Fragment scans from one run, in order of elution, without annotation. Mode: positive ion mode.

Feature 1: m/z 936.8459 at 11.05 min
mz,intensity
88.113,100
369.355,11
591.576,5
605.562,5
606.535,7
606.557,8
607.557,15
633.550,5
633.593,5
634.581,12
635.581,9
636.594,7
637.574,5
637.603,9
651.531,10
662.600,5
663.584,5
919.786,6
919.824,9
933.928,6

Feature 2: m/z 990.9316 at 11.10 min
mz,intensity
88.114,1
102.129,27
623.507,7
625.486,5
625.522,13
641.577,8
645.600,10
651.533,1
669.595,13
691.610,4
691.638,3
973.841,8
973.885,8
990.936,100

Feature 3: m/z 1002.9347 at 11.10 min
mz,intensity
59.063,1
88.114,14
102.135,1
184.066,1
184.080,1
943.814,2
967.937,3
1002.932,100

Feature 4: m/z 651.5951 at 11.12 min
mz,intensity
81.069,4
123.118,2
133.099,4
135.115,3
137.143,4
189.159,5
189.174,3
215.182,3
219.206,5
233.233,4
243.211,9
259.243,6
287.279,5
301.279,3
363.309,5
363.329,21
369.351,64
375.324,8
651.599,100

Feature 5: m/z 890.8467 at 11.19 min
mz,intensity
589.552,33
591.567,100
593.583,7
603.530,7
605.546,11
617.582,8
873.817,15
890.846,59

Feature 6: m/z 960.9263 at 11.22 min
mz,intensity
577.516,42
603.531,27
605.544,19
631.565,6
633.575,8
659.593,23
660.597,3
661.609,100
663.619,3
687.625,42
943.857,6

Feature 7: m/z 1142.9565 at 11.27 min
mz,intensity
369.349,11
427.357,5
429.371,46
445.366,100
462.390,4
739.578,7
757.594,4
1107.920,16
1124.945,4
1125.928,40
1142.959,49

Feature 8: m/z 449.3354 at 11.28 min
mz,intensity
59.062,100
59.083,5
431.898,4
449.330,90

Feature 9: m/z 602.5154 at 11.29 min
mz,intensity
88.113,58
212.117,3
212.129,2
427.296,29
602.510,100

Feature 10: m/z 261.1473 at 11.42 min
mz,intensity
98.975,100
99.980,52
116.981,8
140.001,37
141.009,27
142.038,14
158.996,41
159.029,29
159.054,17
160.002,26
160.029,15
160.039,72
200.023,5

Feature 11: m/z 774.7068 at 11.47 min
mz,intensity
161.132,2
175.148,2
184.073,7
243.211,4
369.350,100
774.702,56

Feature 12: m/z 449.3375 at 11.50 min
mz,intensity
59.063,99
432.350,3
449.335,100

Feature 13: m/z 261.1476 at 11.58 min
mz,intensity
89.115,2
98.975,100
99.978,36
116.000,5
116.986,8
139.018,4
140.002,22
141.004,15
142.034,9
157.024,3
158.993,34
159.037,10
159.997,22
160.034,25
177.002,8
200.054,7
201.026,10
201.055,3
201.068,5

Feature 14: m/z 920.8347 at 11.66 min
mz,intensity
365.320,3
367.332,4
369.351,20
535.457,3
551.498,6
563.534,4
577.518,4
591.550,2
593.580,4
605.545,4
619.599,13
620.600,2
621.612,37
623.572,48
646.617,2
647.629,100
903.865,15

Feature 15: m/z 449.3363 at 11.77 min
mz,intensity
59.063,100
102.125,4
388.927,2
449.333,97

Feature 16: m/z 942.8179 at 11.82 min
mz,intensity
369.351,100
430.376,2
431.388,5
495.418,12
799.735,2
882.515,3
925.745,3
925.794,10
942.821,77

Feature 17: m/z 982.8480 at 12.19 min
mz,intensity
165.090,3
369.350,61
429.372,2
430.379,3
431.386,37
535.447,8
597.488,2
799.722,2
965.726,8
965.825,34
982.849,100

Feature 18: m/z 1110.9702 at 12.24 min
mz,intensity
295.226,2
369.351,27
429.372,33
663.565,9
1075.934,38
1093.944,100
1110.969,85

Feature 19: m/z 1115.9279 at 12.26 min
mz,intensity
452.361,3
615.471,18
685.550,9
686.557,3
687.566,2
963.807,20
1044.841,5
1115.925,100

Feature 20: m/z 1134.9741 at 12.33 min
mz,intensity
301.216,3
319.226,3
369.351,40
429.371,21
431.387,3
669.558,4
687.566,8
749.604,3
1099.935,17
1117.945,87
1134.969,100

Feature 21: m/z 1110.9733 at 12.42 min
mz,intensity
295.226,3
367.336,2
369.350,50
429.371,26
431.387,2
663.567,10
1075.931,12
1093.943,100
1110.969,96

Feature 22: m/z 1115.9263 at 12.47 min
mz,intensity
452.360,3
615.471,16
685.547,9
686.556,2
687.565,2
963.806,27
1044.839,5
1115.924,100

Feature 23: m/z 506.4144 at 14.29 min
mz,intensity
88.112,32
102.128,4
116.143,100
165.090,2
506.417,42

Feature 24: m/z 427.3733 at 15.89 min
mz,intensity
88.114,8
102.128,8
104.991,10
139.110,7
185.118,39
203.125,14
262.980,89
297.237,7
315.250,18
323.027,22
339.040,16
341.036,8
344.985,100
367.034,4
410.393,8

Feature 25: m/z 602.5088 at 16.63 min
mz,intensity
88.113,60
212.118,41
441.308,2
441.332,2
483.359,4
483.373,2
525.221,6
542.172,3
602.511,100

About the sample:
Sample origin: Homo sapiens
Clinical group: Coats disease
Project: Metabolomics Workbench ST000669 - GNPS - Characterization of Retinal Exudates in Coats Disease - lipid profile
Tags: Metabolomics Workbench, ST000669, MS analysis
